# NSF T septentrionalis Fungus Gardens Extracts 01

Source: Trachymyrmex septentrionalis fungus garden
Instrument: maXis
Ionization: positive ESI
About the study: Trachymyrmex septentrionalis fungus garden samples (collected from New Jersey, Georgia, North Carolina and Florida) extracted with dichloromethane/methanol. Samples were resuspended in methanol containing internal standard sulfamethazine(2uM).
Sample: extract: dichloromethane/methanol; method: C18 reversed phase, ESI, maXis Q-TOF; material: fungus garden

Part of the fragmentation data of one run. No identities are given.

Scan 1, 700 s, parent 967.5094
{"productMz": [353.126, 581.294, 593.211, 603.530, 613.232, 620.372, 631.246, 631.311, 632.255, 666.318, 671.219, 692.987, 856.568, 872.500, 909.542, 910.550, 911.552, 911.618, 913.152, 931.517, 933.511, 964.732],
 "y": [6, 8, 12, 6, 9, 7, 38, 7, 13, 6, 7, 7, 8, 8, 100, 75, 15, 7, 7, 15, 8, 8]}

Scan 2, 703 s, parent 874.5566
{"productMz": [203.108, 431.278, 437.341, 460.234, 553.295, 553.352, 557.147, 592.268, 593.265, 594.268, 596.277, 597.297, 599.234, 604.978, 717.758, 813.613, 831.570, 842.549, 870.573, 871.557, 871.672, 874.554],
 "y": [4, 7, 5, 4, 4, 5, 5, 6, 11, 10, 7, 5, 4, 4, 5, 4, 6, 4, 26, 12, 5, 100]}

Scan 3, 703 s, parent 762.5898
{"productMz": [215.112, 217.126, 263.143, 299.058, 340.095, 362.194, 419.254, 423.263, 467.004, 474.324, 477.348, 492.354, 498.377, 545.391, 567.169, 650.462, 651.470, 706.631, 707.642, 760.578, 760.616, 762.582],
 "y": [10, 12, 19, 11, 11, 9, 10, 14, 13, 17, 10, 14, 22, 12, 18, 33, 16, 23, 12, 16, 15, 100]}

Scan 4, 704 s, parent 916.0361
{"productMz": [538.229, 557.254, 590.261, 591.263, 592.264, 592.502, 609.273, 631.271, 632.258, 633.255, 634.267, 639.292, 647.196, 664.188, 677.297, 678.298, 901.536, 911.559, 912.560, 912.697, 913.561, 913.670],
 "y": [7, 5, 6, 73, 23, 5, 13, 10, 11, 36, 18, 5, 6, 7, 32, 20, 10, 72, 100, 7, 17, 6]}

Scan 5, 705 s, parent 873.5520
{"productMz": [214.155, 533.259, 539.259, 553.278, 590.792, 591.264, 592.271, 593.257, 593.292, 594.279, 596.258, 597.270, 599.505, 649.069, 676.584, 707.645, 779.529, 814.513, 869.566, 870.556, 871.573, 873.555],
 "y": [5, 4, 4, 8, 5, 9, 14, 14, 8, 6, 4, 14, 5, 5, 4, 4, 4, 7, 10, 36, 18, 100]}

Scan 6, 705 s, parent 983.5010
{"productMz": [299.058, 300.046, 355.069, 356.068, 451.166, 490.055, 537.233, 590.151, 597.266, 627.253, 628.262, 629.275, 636.245, 649.182, 666.176, 822.166, 873.508, 911.580, 925.548, 926.559, 927.556, 980.578],
 "y": [25, 12, 15, 28, 12, 10, 17, 17, 17, 26, 22, 16, 12, 18, 11, 12, 22, 22, 100, 52, 22, 12]}

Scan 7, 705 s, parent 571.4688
{"productMz": [279.973, 419.218, 429.286, 464.948, 539.277, 569.489, 571.466],
 "y": [5, 10, 5, 5, 4, 8, 100]}

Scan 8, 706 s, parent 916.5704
{"productMz": [503.240, 539.236, 590.256, 591.266, 592.262, 623.256, 632.252, 633.264, 634.256, 635.260, 638.281, 639.265, 659.287, 677.287, 832.545, 875.572, 901.540, 902.549, 903.571, 912.584, 913.545, 916.564],
 "y": [12, 12, 17, 39, 18, 15, 12, 18, 19, 18, 20, 18, 12, 26, 22, 16, 48, 22, 15, 17, 15, 100]}

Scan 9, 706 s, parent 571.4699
{"productMz": [254.878, 319.031, 326.271, 376.180, 395.056, 433.935, 493.232, 499.295, 534.316, 535.318, 551.284, 569.449, 571.467],
 "y": [5, 4, 10, 9, 12, 11, 5, 10, 9, 9, 8, 40, 100]}

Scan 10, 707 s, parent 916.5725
{"productMz": [311.117, 551.260, 565.254, 591.270, 592.260, 605.260, 625.265, 633.263, 634.263, 637.264, 638.279, 639.252, 641.266, 677.280, 832.538, 899.526, 901.542, 902.541, 912.573, 913.556, 914.667, 916.569],
 "y": [10, 11, 11, 36, 9, 10, 20, 20, 9, 8, 20, 44, 12, 9, 15, 9, 78, 19, 23, 10, 14, 100]}

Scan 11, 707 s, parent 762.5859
{"productMz": [184.069, 185.086, 253.174, 257.192, 303.152, 319.215, 329.208, 342.120, 391.334, 470.307, 508.393, 576.413, 606.510, 650.453, 651.453, 702.494, 706.638, 707.615, 759.633, 760.584, 760.667, 762.590],
 "y": [26, 7, 9, 6, 6, 7, 10, 9, 9, 8, 10, 11, 7, 18, 6, 6, 23, 6, 16, 9, 20, 100]}

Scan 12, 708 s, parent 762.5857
{"productMz": [206.034, 299.066, 308.101, 336.210, 349.231, 362.205, 408.191, 426.208, 439.284, 467.817, 475.332, 611.292, 650.449, 651.459, 667.544, 678.607, 694.248, 704.615, 706.639, 707.574, 760.525, 762.592],
 "y": [9, 12, 9, 12, 10, 9, 9, 10, 10, 15, 17, 19, 66, 18, 11, 10, 11, 17, 18, 10, 13, 100]}

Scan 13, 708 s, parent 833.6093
{"productMz": [185.116, 278.044, 285.093, 287.135, 296.110, 299.057, 300.061, 359.028, 360.086, 361.027, 396.176, 442.217, 489.052, 490.254, 506.554, 708.646, 773.580, 774.585, 774.629, 776.599, 831.588, 833.613],
 "y": [6, 5, 16, 7, 6, 12, 6, 6, 6, 9, 6, 6, 9, 8, 7, 10, 14, 7, 7, 5, 20, 100]}

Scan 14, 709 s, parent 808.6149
{"productMz": [235.142, 293.207, 363.244, 372.253, 406.260, 409.207, 420.284, 445.219, 491.333, 507.338, 653.533, 676.502, 676.633, 746.554, 748.623, 749.665, 750.658, 750.745, 750.814, 751.662, 752.672, 805.616],
 "y": [4, 4, 6, 4, 3, 4, 4, 7, 5, 4, 4, 4, 4, 3, 4, 3, 100, 4, 4, 33, 13, 6]}

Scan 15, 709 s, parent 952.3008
{"productMz": [237.080, 238.080, 239.081, 311.095, 312.105, 565.285, 566.273, 581.205, 613.443, 621.275, 624.256, 653.285, 671.299, 672.272, 675.253, 718.588, 723.320, 846.570, 917.572, 948.624, 949.569, 950.569],
 "y": [100, 28, 13, 10, 5, 7, 5, 4, 5, 4, 4, 4, 5, 5, 4, 4, 4, 8, 4, 5, 17, 5]}

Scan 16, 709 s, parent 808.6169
{"productMz": [189.164, 240.966, 267.272, 325.177, 326.979, 421.414, 484.460, 544.980, 602.523, 712.573, 746.578, 748.606, 750.658, 750.778, 751.664, 752.669, 768.517, 784.499, 791.625, 804.621, 805.613, 806.570],
 "y": [5, 5, 4, 8, 4, 5, 4, 4, 5, 4, 7, 5, 100, 4, 42, 30, 6, 5, 4, 4, 4, 4]}

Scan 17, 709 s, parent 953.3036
{"productMz": [223.061, 225.062, 237.080, 238.079, 239.078, 299.072, 311.106, 359.023, 465.351, 565.262, 589.288, 657.238, 949.567, 950.565, 951.587],
 "y": [4, 4, 100, 21, 20, 4, 9, 5, 3, 4, 3, 4, 4, 12, 4]}

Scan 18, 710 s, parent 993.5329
{"productMz": [221.083, 359.048, 369.142, 373.240, 425.295, 592.182, 597.242, 619.228, 637.261, 682.296, 683.282, 684.307, 685.273, 780.531, 818.597, 887.502, 907.563, 925.545, 926.532, 927.538, 938.556, 947.535],
 "y": [10, 9, 9, 11, 8, 9, 21, 23, 9, 7, 100, 14, 11, 9, 8, 10, 17, 34, 18, 7, 11, 8]}

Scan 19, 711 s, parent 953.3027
{"productMz": [223.064, 225.052, 237.079, 238.080, 239.077, 311.097, 313.099, 677.255, 950.570],
 "y": [4, 4, 100, 33, 15, 11, 4, 3, 5]}

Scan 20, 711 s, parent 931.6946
{"productMz": [517.218, 523.231, 546.204, 574.222, 590.199, 605.223, 609.265, 624.271, 683.277, 684.288, 685.287, 801.525, 802.547, 822.629, 845.635, 869.664, 885.644, 915.565, 927.547, 928.517, 928.681, 929.685],
 "y": [10, 13, 9, 11, 8, 8, 8, 9, 14, 43, 44, 12, 15, 10, 11, 9, 11, 9, 10, 11, 100, 90]}

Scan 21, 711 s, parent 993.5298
{"productMz": [313.117, 539.225, 561.211, 562.177, 575.277, 597.227, 597.274, 614.253, 619.226, 621.231, 657.276, 682.273, 683.281, 684.278, 705.267, 867.612, 902.483, 907.528, 923.542, 925.547, 926.539, 943.672],
 "y": [14, 22, 24, 15, 15, 19, 16, 14, 39, 17, 20, 24, 100, 83, 13, 14, 18, 28, 19, 27, 38, 14]}

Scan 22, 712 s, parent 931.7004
{"productMz": [474.244, 523.227, 540.248, 561.232, 590.211, 607.239, 650.214, 655.269, 684.282, 685.294, 686.299, 801.530, 802.536, 846.647, 868.670, 886.659, 902.549, 913.713, 927.539, 928.686, 928.925, 929.687],
 "y": [8, 8, 14, 14, 10, 10, 12, 15, 21, 30, 13, 19, 32, 11, 15, 8, 12, 11, 18, 100, 9, 90]}

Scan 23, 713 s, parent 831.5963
{"productMz": [239.097, 249.078, 263.228, 265.071, 267.092, 299.062, 340.261, 341.019, 359.027, 377.184, 418.272, 430.208, 464.311, 562.364, 599.491, 616.396, 648.627, 718.559, 797.609, 814.875, 829.567, 831.593],
 "y": [17, 14, 11, 14, 15, 20, 12, 17, 17, 13, 10, 11, 10, 12, 12, 12, 13, 11, 11, 10, 17, 100]}

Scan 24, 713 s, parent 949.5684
{"productMz": [223.065, 237.079, 238.071, 247.112, 311.099, 517.261, 568.208, 611.188, 619.253, 621.276, 670.192, 707.311, 708.314, 889.495, 945.786, 947.726, 949.570],
 "y": [4, 100, 5, 3, 11, 5, 3, 4, 4, 5, 3, 4, 4, 5, 4, 5, 11]}

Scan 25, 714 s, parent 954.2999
{"productMz": [237.079, 238.081, 239.075, 311.097, 708.301, 950.569],
 "y": [100, 15, 12, 11, 3, 6]}

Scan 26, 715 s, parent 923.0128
{"productMz": [503.247, 504.254, 539.245, 542.226, 552.268, 593.273, 607.270, 629.236, 647.245, 682.265, 683.281, 684.286, 801.541, 831.548, 875.560, 901.539, 907.526, 908.528, 918.540, 919.552, 920.554, 923.009],
 "y": [38, 14, 13, 10, 6, 8, 12, 7, 14, 11, 100, 27, 8, 6, 7, 7, 12, 10, 14, 31, 31, 68]}

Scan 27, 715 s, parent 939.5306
{"productMz": [223.061, 363.222, 391.130, 477.265, 539.251, 559.229, 583.332, 617.227, 618.239, 629.242, 631.242, 813.532, 814.525, 815.549, 816.548, 835.510, 837.543, 838.527, 895.519, 895.586, 935.742, 936.577],
 "y": [19, 16, 20, 24, 27, 23, 17, 20, 17, 17, 18, 100, 66, 70, 29, 40, 25, 16, 19, 19, 23, 22]}

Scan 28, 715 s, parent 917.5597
{"productMz": [503.244, 504.239, 520.233, 533.254, 537.249, 551.264, 552.264, 575.261, 593.277, 594.291, 595.254, 607.258, 637.272, 639.270, 640.286, 830.565, 857.528, 899.518, 900.540, 901.564, 915.551, 917.548],
 "y": [26, 6, 5, 13, 8, 12, 7, 9, 34, 11, 4, 7, 6, 8, 8, 5, 7, 6, 6, 5, 6, 100]}

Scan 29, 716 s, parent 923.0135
{"productMz": [503.242, 504.248, 505.261, 539.234, 594.279, 607.261, 629.240, 645.234, 647.241, 648.254, 682.282, 683.280, 801.552, 875.560, 902.547, 907.524, 918.544, 919.560, 919.643, 920.555, 920.708, 923.007],
 "y": [42, 17, 11, 12, 28, 18, 21, 15, 15, 10, 18, 70, 10, 16, 14, 16, 41, 51, 14, 52, 11, 100]}

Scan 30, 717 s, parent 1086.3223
{"productMz": [221.083, 223.063, 225.045, 237.079, 238.081, 239.089, 281.048, 299.064, 300.072, 313.119, 341.030, 355.069, 356.068, 357.063, 359.030, 371.099, 372.104, 373.095, 429.089, 430.085, 431.089, 445.116],
 "y": [9, 20, 11, 95, 9, 12, 11, 24, 10, 10, 13, 100, 32, 20, 37, 43, 22, 10, 26, 18, 21, 13]}

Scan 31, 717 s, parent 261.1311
{"productMz": [177.084, 179.117, 181.087, 259.112, 261.130],
 "y": [6, 6, 6, 11, 100]}

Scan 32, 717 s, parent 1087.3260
{"productMz": [223.060, 237.081, 239.091, 281.050, 285.012, 297.085, 299.062, 300.062, 355.070, 356.073, 357.068, 359.027, 360.026, 371.102, 372.103, 373.087, 415.040, 416.037, 429.096, 430.081, 431.087, 445.121],
 "y": [11, 47, 15, 10, 14, 11, 52, 15, 100, 23, 27, 37, 13, 33, 8, 11, 8, 9, 20, 13, 12, 18]}

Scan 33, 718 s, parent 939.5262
{"productMz": [493.251, 529.232, 535.238, 536.227, 553.210, 557.214, 585.212, 617.230, 629.239, 661.229, 813.529, 814.543, 815.536, 835.513, 836.529, 935.556, 935.673, 936.565, 937.509, 937.651, 937.734, 939.522],
 "y": [16, 12, 55, 17, 29, 17, 18, 13, 16, 32, 100, 79, 43, 40, 28, 12, 14, 14, 21, 16, 13, 41]}

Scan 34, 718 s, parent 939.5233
{"productMz": [491.250, 513.225, 529.217, 530.227, 535.234, 557.219, 573.209, 601.200, 617.238, 659.209, 660.214, 661.241, 662.230, 813.534, 814.536, 815.539, 835.517, 836.528, 837.518, 935.727, 937.516, 939.530],
 "y": [10, 17, 11, 14, 50, 23, 13, 11, 25, 16, 18, 43, 15, 100, 39, 11, 38, 21, 17, 12, 12, 53]}

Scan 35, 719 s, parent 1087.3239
{"productMz": [223.061, 225.042, 237.079, 238.080, 239.086, 281.051, 299.061, 300.059, 301.062, 341.021, 355.070, 356.070, 357.068, 359.031, 371.100, 372.098, 373.090, 429.090, 430.089, 431.085, 445.118, 503.109],
 "y": [10, 14, 45, 12, 14, 12, 39, 9, 11, 14, 100, 25, 22, 32, 36, 11, 11, 49, 25, 15, 21, 9]}

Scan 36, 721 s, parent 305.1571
{"productMz": [197.130, 249.125, 303.140, 305.159],
 "y": [11, 7, 17, 100]}

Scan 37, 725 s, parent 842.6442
{"productMz": [185.887, 218.067, 230.998, 258.156, 262.251, 299.140, 353.265, 378.273, 439.350, 579.269, 584.264, 613.463, 615.496, 616.494, 617.498, 628.594, 674.000, 823.496, 839.495, 840.495, 840.630, 842.643],
 "y": [6, 6, 5, 6, 5, 5, 18, 7, 6, 7, 7, 10, 88, 23, 14, 7, 5, 5, 100, 84, 18, 38]}

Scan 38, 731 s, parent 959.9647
{"productMz": [216.919, 317.161, 386.003, 497.147, 591.613, 592.594, 594.689, 624.224, 636.184, 661.653, 682.557, 706.542, 720.425, 796.496, 803.078, 823.670, 827.686, 848.311, 864.227, 898.903, 957.998, 958.133],
 "y": [12, 13, 13, 14, 15, 16, 13, 14, 14, 13, 14, 17, 17, 13, 19, 12, 13, 12, 13, 14, 100, 14]}

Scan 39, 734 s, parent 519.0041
{"productMz": [218.916, 240.911, 249.176, 268.919, 283.097, 312.971, 339.979, 368.972, 397.467, 398.998, 404.495, 406.779, 420.754, 424.423, 424.472, 424.971, 433.480, 434.227, 451.492, 454.950, 480.483, 503.778],
 "y": [29, 40, 32, 35, 29, 38, 38, 60, 36, 30, 85, 38, 30, 34, 92, 41, 53, 42, 100, 42, 82, 34]}

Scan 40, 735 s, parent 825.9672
{"productMz": [280.133, 297.076, 324.904, 344.875, 470.881, 503.094, 503.222, 504.610, 591.707, 605.149, 626.662, 649.258, 675.124, 693.929, 695.959, 703.313, 737.907, 745.694, 749.905, 805.691, 822.008, 825.967],
 "y": [6, 5, 6, 5, 7, 10, 6, 6, 8, 8, 8, 7, 6, 6, 16, 7, 6, 6, 9, 7, 15, 100]}

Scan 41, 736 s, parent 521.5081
{"productMz": [311.969, 347.940, 348.977, 351.240, 359.316, 368.967, 386.979, 389.662, 395.480, 404.492, 423.481, 424.479, 424.987, 433.474, 437.486, 442.484, 444.500, 451.479, 453.953, 480.495, 489.496, 498.488],
 "y": [18, 16, 29, 17, 18, 43, 33, 16, 100, 17, 20, 52, 41, 35, 20, 60, 17, 26, 18, 17, 16, 16]}

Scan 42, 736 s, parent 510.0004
{"productMz": [247.935, 346.764, 360.896, 368.963, 368.995, 374.411, 377.467, 392.758, 395.481, 404.479, 408.781, 414.982, 424.473, 433.931, 434.819, 439.493, 442.485, 443.016, 451.490, 453.949, 480.498, 498.492],
 "y": [18, 20, 19, 28, 22, 22, 48, 21, 100, 30, 20, 21, 64, 27, 20, 18, 43, 20, 40, 39, 23, 24]}

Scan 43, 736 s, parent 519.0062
{"productMz": [320.965, 330.818, 339.416, 368.962, 386.981, 394.990, 395.485, 397.255, 423.483, 424.479, 431.464, 432.773, 433.482, 433.937, 434.471, 441.529, 442.480, 449.752, 449.806, 451.488, 452.482, 507.487],
 "y": [15, 20, 20, 17, 16, 15, 100, 19, 20, 53, 17, 14, 35, 16, 14, 17, 17, 15, 14, 33, 18, 32]}

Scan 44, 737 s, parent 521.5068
{"productMz": [232.919, 250.938, 274.957, 358.762, 368.976, 386.982, 394.923, 395.485, 395.656, 395.996, 396.979, 424.477, 433.481, 433.943, 433.977, 442.483, 451.494, 467.788, 480.482, 489.487, 498.492, 507.499],
 "y": [13, 16, 11, 11, 12, 12, 11, 100, 14, 12, 14, 80, 24, 12, 10, 69, 32, 10, 27, 12, 35, 15]}

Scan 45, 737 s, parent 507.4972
{"productMz": [267.017, 338.850, 359.052, 373.793, 377.978, 381.938, 386.477, 396.746, 396.880, 404.483, 409.325, 415.972, 419.776, 421.232, 421.779, 424.488, 433.725, 442.489, 454.939, 480.489, 482.995, 502.243],
 "y": [39, 40, 46, 55, 54, 42, 58, 44, 39, 88, 46, 48, 38, 41, 42, 72, 50, 100, 52, 49, 37, 40]}

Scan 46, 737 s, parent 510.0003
{"productMz": [245.153, 347.371, 363.845, 370.451, 377.990, 380.864, 390.002, 395.480, 395.986, 409.935, 410.236, 424.469, 425.468, 433.481, 433.972, 442.475, 442.512, 451.490, 451.526, 459.819, 460.684, 507.917],
 "y": [33, 30, 35, 31, 49, 45, 43, 70, 31, 30, 34, 100, 36, 48, 40, 78, 80, 50, 48, 31, 30, 35]}

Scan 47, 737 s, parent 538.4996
{"productMz": [180.888, 224.858, 261.255, 358.838, 361.795, 369.098, 379.837, 395.287, 395.485, 398.221, 400.679, 402.985, 404.480, 423.464, 427.266, 451.491, 458.662, 460.504, 480.518, 498.517, 511.685, 512.263],
 "y": [71, 54, 57, 54, 51, 51, 58, 63, 54, 60, 58, 49, 51, 67, 58, 56, 56, 66, 100, 61, 53, 54]}

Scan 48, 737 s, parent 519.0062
{"productMz": [214.920, 316.827, 319.982, 320.970, 330.967, 355.864, 392.248, 393.273, 395.482, 398.817, 402.757, 408.267, 424.481, 430.253, 433.488, 438.943, 442.480, 446.720, 451.510, 454.919, 458.219, 480.474],
 "y": [25, 30, 24, 32, 26, 30, 26, 23, 66, 24, 26, 23, 100, 23, 23, 29, 64, 26, 26, 27, 37, 44]}

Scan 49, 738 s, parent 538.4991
{"productMz": [214.913, 230.887, 232.932, 240.919, 250.945, 266.914, 274.978, 275.144, 288.902, 321.973, 424.476, 428.792, 433.477, 442.487, 451.488, 453.954, 454.971, 475.094, 477.202, 480.484, 486.679, 489.324],
 "y": [47, 38, 44, 35, 40, 38, 39, 32, 40, 43, 67, 34, 100, 70, 63, 44, 31, 36, 45, 41, 40, 39]}

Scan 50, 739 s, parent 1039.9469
{"productMz": [214.922, 359.043, 438.740, 469.192, 508.702, 570.215, 742.686, 745.435, 806.271, 878.464, 897.970, 922.006, 923.005, 977.175, 977.930, 995.953, 996.974, 1019.937, 1021.929, 1022.933, 1037.965, 1039.949],
 "y": [25, 14, 12, 12, 14, 12, 13, 15, 18, 18, 21, 41, 20, 12, 49, 60, 25, 14, 100, 15, 22, 94]}

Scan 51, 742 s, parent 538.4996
{"productMz": [214.925, 243.035, 248.909, 289.998, 293.058, 375.793, 381.049, 398.250, 414.483, 417.303, 419.747, 424.478, 433.477, 434.758, 443.780, 451.493, 453.947, 473.041, 475.121, 493.728, 497.299, 502.457],
 "y": [50, 44, 43, 50, 42, 85, 55, 43, 56, 44, 57, 53, 45, 50, 44, 100, 98, 54, 69, 46, 51, 46]}

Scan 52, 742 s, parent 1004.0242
{"productMz": [214.914, 264.873, 405.156, 410.848, 456.714, 460.826, 496.784, 569.856, 678.724, 786.526, 810.961, 863.945, 904.589, 907.691, 910.909, 921.997, 943.999, 944.987, 945.071, 945.129, 1001.936, 1002.067],
 "y": [7, 5, 5, 7, 6, 6, 9, 5, 5, 5, 6, 5, 5, 6, 6, 13, 100, 20, 6, 8, 9, 6]}

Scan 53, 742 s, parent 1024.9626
{"productMz": [531.503, 532.000, 554.187, 599.091, 638.774, 678.005, 789.995, 806.736, 891.328, 917.954, 983.928, 985.929, 995.980, 1001.932, 1002.944, 1003.806, 1003.959, 1004.926, 1005.941, 1005.978, 1011.935, 1012.603],
 "y": [14, 10, 9, 12, 9, 9, 11, 10, 9, 12, 34, 32, 10, 100, 16, 11, 46, 12, 15, 18, 40, 9]}

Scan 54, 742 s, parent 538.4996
{"productMz": [179.009, 362.850, 395.478, 399.217, 404.481, 407.311, 412.382, 424.471, 442.977, 447.818, 451.489, 453.954, 458.112, 466.725, 467.713, 478.843, 489.470, 493.116, 494.127, 498.487, 499.005, 507.510],
 "y": [47, 38, 100, 39, 42, 41, 44, 65, 45, 48, 90, 41, 43, 48, 43, 37, 51, 81, 59, 52, 42, 42]}

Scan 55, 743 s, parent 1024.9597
{"productMz": [248.897, 381.807, 488.178, 518.364, 629.558, 677.970, 775.637, 883.033, 904.344, 922.001, 944.006, 983.918, 985.935, 1001.942, 1002.930, 1002.978, 1003.948, 1004.941, 1005.946, 1011.880, 1021.981, 1024.971],
 "y": [10, 11, 9, 10, 10, 10, 13, 9, 10, 33, 11, 43, 23, 100, 22, 16, 54, 14, 16, 9, 9, 21]}

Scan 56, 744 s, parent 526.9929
{"productMz": [267.995, 297.971, 309.002, 371.197, 378.729, 379.784, 386.398, 395.482, 405.345, 411.934, 424.767, 427.769, 439.311, 442.476, 445.763, 451.844, 453.952, 459.079, 491.204, 501.675, 502.717, 510.498],
 "y": [48, 33, 34, 35, 34, 32, 44, 65, 47, 48, 52, 52, 86, 71, 100, 61, 44, 33, 85, 34, 58, 53]}

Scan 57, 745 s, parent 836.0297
{"productMz": [221.082, 282.883, 323.791, 481.899, 500.778, 533.743, 567.656, 590.646, 626.572, 651.328, 663.052, 665.253, 695.989, 702.629, 729.585, 738.537, 774.927, 790.983, 807.994, 808.142, 808.995, 836.026],
 "y": [11, 16, 13, 8, 7, 8, 8, 11, 11, 11, 15, 12, 14, 9, 8, 9, 8, 9, 99, 10, 32, 100]}

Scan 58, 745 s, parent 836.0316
{"productMz": [277.902, 298.992, 365.210, 474.805, 489.069, 556.541, 564.912, 575.808, 592.631, 637.819, 650.728, 655.023, 660.673, 675.083, 685.532, 691.557, 703.998, 719.090, 723.538, 808.002, 809.016, 836.032],
 "y": [10, 8, 11, 10, 12, 10, 16, 10, 8, 9, 10, 8, 10, 10, 8, 11, 12, 9, 12, 67, 19, 100]}

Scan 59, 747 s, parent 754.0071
{"productMz": [175.993, 272.777, 346.775, 362.885, 376.796, 398.695, 411.912, 414.801, 420.322, 457.103, 481.713, 494.808, 535.701, 579.961, 619.672, 664.474, 675.965, 710.012, 711.956, 712.961, 713.947, 714.986],
 "y": [9, 6, 7, 5, 6, 6, 4, 5, 4, 3, 4, 6, 8, 6, 4, 4, 6, 7, 100, 9, 17, 5]}

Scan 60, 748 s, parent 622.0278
{"productMz": [310.956, 314.955, 335.879, 340.072, 344.196, 352.933, 384.855, 386.758, 406.821, 415.970, 422.821, 428.269, 447.400, 455.654, 457.211, 465.207, 475.126, 477.988, 485.837, 540.010, 558.014, 622.030],
 "y": [8, 10, 11, 13, 9, 9, 10, 8, 11, 11, 9, 11, 15, 9, 12, 10, 9, 14, 11, 39, 21, 100]}
